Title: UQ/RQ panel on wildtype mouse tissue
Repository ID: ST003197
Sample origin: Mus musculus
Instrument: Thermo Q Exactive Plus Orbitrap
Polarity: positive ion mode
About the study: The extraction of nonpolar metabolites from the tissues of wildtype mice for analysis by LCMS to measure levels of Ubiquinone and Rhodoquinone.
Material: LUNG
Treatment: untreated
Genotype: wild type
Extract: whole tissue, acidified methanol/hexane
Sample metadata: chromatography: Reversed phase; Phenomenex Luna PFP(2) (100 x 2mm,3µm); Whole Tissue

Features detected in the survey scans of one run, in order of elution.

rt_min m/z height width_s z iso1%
9.68 840.676 3.1e4 2 - -
9.68 946.720 2.6e4 2 - -
9.68 829.627 2.4e4 1 - -
9.68 955.721 2.3e4 1 - -
9.68 833.435 2.3e4 3 - -
9.69 788.608 2.8e4 1 - -
9.69 696.655 2.3e4 16 1 55
9.69 757.586 4.2e4 9 - -
9.69 847.626 2.7e4 3 - -
9.70 677.464 2.9e4 2 - -
9.70 856.590 2.6e4 1 - -
9.70 832.589 6.6e4 1 - -
9.70 817.478 6.1e4 2 - -
9.70 914.751 4.7e4 1 - -
9.70 679.472 3.7e4 4 - -
9.70 799.561 3.0e4 2 - -
9.70 683.386 2.6e4 1 - -
9.70 839.667 3.6e4 2 - -
9.70 638.659 3.3e4 1 - -
9.70 774.563 5.8e4 2 - -
9.70 872.726 5.5e4 3 1 51
9.70 724.533 5.3e4 1 - -
9.70 650.436 3.9e4 2 1 56
9.70 800.572 2.7e4 8 - -
9.70 639.353 2.4e4 2 - -
9.71 820.605 4.7e4 4 - -
9.71 818.607 4.3e4 2 - -
9.71 827.458 4.3e4 2 - -
9.71 889.504 3.9e4 4 1 58
9.71 716.553 3.3e4 2 - -
9.71 887.513 3.3e4 1 - -
9.71 841.673 2.5e4 1 - -
9.71 714.509 2.4e4 2 1 72
9.71 804.593 6.4e4 5 1 60
9.71 821.433 3.9e4 1 - -
9.71 899.506 3.4e4 1 1 79
9.71 822.615 3.1e4 2 - -
9.71 809.475 2.9e4 3 - -
9.71 937.530 2.9e4 2 - -
9.71 847.492 2.8e4 1 - -
9.71 892.519 2.5e4 1 - -
9.71 692.161 2.4e4 2 - -
9.71 996.430 2.3e4 3 1 83
9.71 648.687 2.3e4 1 - -
9.71 912.528 2.3e4 2 - -
9.71 809.606 6.7e4 9 - -
9.71 804.591 6.1e4 2 1 63
9.71 901.509 3.8e4 1 - -
9.71 855.473 3.0e4 2 - -
9.71 851.494 2.6e4 1 - -
9.71 932.511 2.3e4 1 - -
9.71 913.526 5.0e4 2 1 61
9.71 814.680 4.9e4 1 - -
9.71 865.517 3.3e4 1 - -
9.71 976.385 3.2e4 2 - -
9.71 679.462 2.5e4 2 - -
9.72 986.420 6.5e4 2 1 57
9.72 824.631 4.3e4 3 - -
9.72 631.781 3.6e4 2 - -
9.72 922.746 3.4e4 1 - -
9.72 802.586 3.0e4 2 - -
9.72 869.489 2.9e4 1 - -
9.72 622.749 2.5e4 2 - -
9.72 701.191 2.3e4 3 - -
9.72 632.774 4.0e4 2 1 49
9.72 985.418 3.0e4 1 - -
9.72 984.405 2.7e4 2 - -
9.72 815.545 3.7e4 1 - -
9.72 929.504 2.3e4 1 - -
9.72 610.599 4.3e4 2 - -
9.72 869.735 3.5e4 1 - -
9.72 702.200 3.1e4 2 - -
9.72 903.509 2.9e4 2 - -
9.72 888.511 2.8e4 2 - -
9.72 860.507 2.5e4 2 - -
9.72 830.482 2.3e4 1 - -
9.73 861.479 6.7e4 2 - -
9.73 839.513 3.7e4 2 - -
9.73 904.478 3.0e4 4 - -
9.73 687.399 2.3e4 3 - -
9.73 832.477 2.7e4 4 - -
9.73 866.488 2.5e4 1 - -
9.73 862.490 6.7e4 3 - -
9.73 913.546 3.2e4 1 - -
9.73 909.517 2.8e4 4 - -
9.73 891.516 2.6e4 2 - -
9.73 699.406 2.5e4 4 - -
9.73 871.005 2.3e4 5 - -
9.74 897.490 4.2e4 2 - -
9.74 873.480 4.0e4 3 - -
9.74 919.470 2.7e4 3 - -
9.74 870.472 5.0e4 2 - -
9.74 845.468 4.1e4 4 - -
9.74 847.465 4.1e4 1 - -
9.74 872.469 3.9e4 3 - -
9.74 931.470 3.4e4 2 - -
9.74 883.508 3.1e4 1 2 54
9.74 858.993 3.0e4 2 - -
9.74 823.480 2.9e4 3 - -
9.74 867.002 2.9e4 1 - -
9.74 846.002 2.6e4 2 - -
9.74 912.508 2.5e4 2 - -
9.74 863.005 2.4e4 2 - -
9.74 833.463 3.8e4 2 - -
9.74 858.506 3.2e4 2 - -
9.74 863.998 2.4e4 2 - -
9.74 853.477 6.5e4 6 - -
9.74 945.489 5.1e4 5 - -
9.74 880.492 4.6e4 3 - -
9.74 821.432 4.4e4 1 - -
9.74 877.484 4.4e4 2 - -
9.74 942.470 2.9e4 1 - -
9.74 902.510 2.8e4 2 - -
9.74 853.997 2.7e4 2 - -
9.74 856.998 2.7e4 3 - -
9.74 927.525 2.5e4 1 - -
9.75 848.467 4.5e4 10 1 84
9.75 899.493 3.2e4 3 - -
9.75 886.498 3.1e4 3 - -
9.75 866.993 2.5e4 3 - -
9.75 868.467 5.1e4 9 - -
9.75 851.464 4.8e4 4 - -
9.75 882.504 3.6e4 5 - -
9.75 860.479 3.5e4 1 - -
9.75 872.492 3.4e4 2 - -
9.75 831.474 3.0e4 5 - -
9.75 855.481 5.5e4 3 - -
9.75 852.473 4.7e4 1 - -
9.75 943.477 4.4e4 2 - -
9.75 878.480 4.0e4 2 - -
9.75 829.460 3.4e4 4 - -
9.75 918.461 2.7e4 4 - -
9.75 626.398 2.4e4 5 - -
9.76 869.465 5.8e4 6 - -
9.76 871.474 5.5e4 5 - -
9.76 905.484 4.4e4 5 - -
9.76 879.482 4.2e4 2 - -
9.76 714.518 4.1e4 5 - -
9.76 846.466 3.6e4 5 - -
9.76 900.496 3.1e4 1 - -
9.76 820.433 3.1e4 1 - -
9.76 901.509 3.1e4 4 - -
9.76 826.476 2.9e4 2 - -
9.76 822.456 2.6e4 2 - -
9.76 719.575 5.9e4 12 - -
9.76 841.988 2.5e4 2 - -
9.76 870.482 5.5e4 2 - -
9.76 862.504 4.9e4 1 - -
9.76 774.550 3.8e4 2 - -
9.76 856.478 3.2e4 1 - -
9.76 843.473 2.9e4 1 - -
9.76 847.475 4.3e4 3 - -
9.76 897.486 4.0e4 3 1 74
9.76 890.465 3.0e4 2 - -
9.76 814.021 2.5e4 2 - -
9.77 892.465 6.6e4 8 - -
9.77 742.572 4.0e4 10 - -
9.77 716.559 3.7e4 7 1 52
9.77 867.457 3.2e4 10 - -
9.77 926.501 2.4e4 4 - -
9.77 745.568 5.2e4 9 - -
9.77 916.455 4.0e4 6 1 70
9.77 925.515 3.7e4 9 - -
9.77 860.502 3.5e4 1 - -
9.77 878.502 3.3e4 2 - -
9.77 939.465 3.0e4 9 - -
9.77 927.507 2.8e4 2 - -
9.77 734.301 2.8e4 3 - -
9.77 910.540 2.5e4 2 1 68
9.78 721.567 5.0e4 14 - -
9.78 619.310 2.9e4 5 - -
9.78 832.616 3.0e4 1 - -
9.78 774.533 3.4e4 2 - -
9.78 943.490 5.1e4 7 - -
9.79 860.516 4.5e4 2 - -
9.79 886.532 3.1e4 2 - -
9.79 915.450 2.9e4 6 - -
9.79 873.488 2.4e4 4 - -
9.79 604.535 4.8e4 17 - -
9.79 940.454 4.6e4 4 - -
9.79 884.542 4.1e4 4 - -
9.79 864.590 3.5e4 8 - -
9.79 734.842 2.9e4 7 - -
9.79 735.674 2.6e4 2 - -
9.79 652.538 6.2e4 7 - -
9.79 763.595 5.9e4 2 - -
9.79 942.488 5.0e4 13 - -
9.79 655.565 4.7e4 12 1 47
9.79 820.595 2.3e4 4 - -
9.79 816.698 2.7e4 3 - -
9.79 889.568 2.3e4 2 - -
9.80 601.520 5.7e4 17 - -
9.80 842.453 2.3e4 1 - -
9.80 874.487 4.3e4 10 - -
9.80 891.458 3.5e4 6 - -
9.80 818.586 3.4e4 2 1 61
9.80 827.458 6.1e4 9 1 61
9.80 883.540 5.6e4 9 - -
9.80 852.471 4.4e4 7 - -
9.80 851.470 4.1e4 7 - -
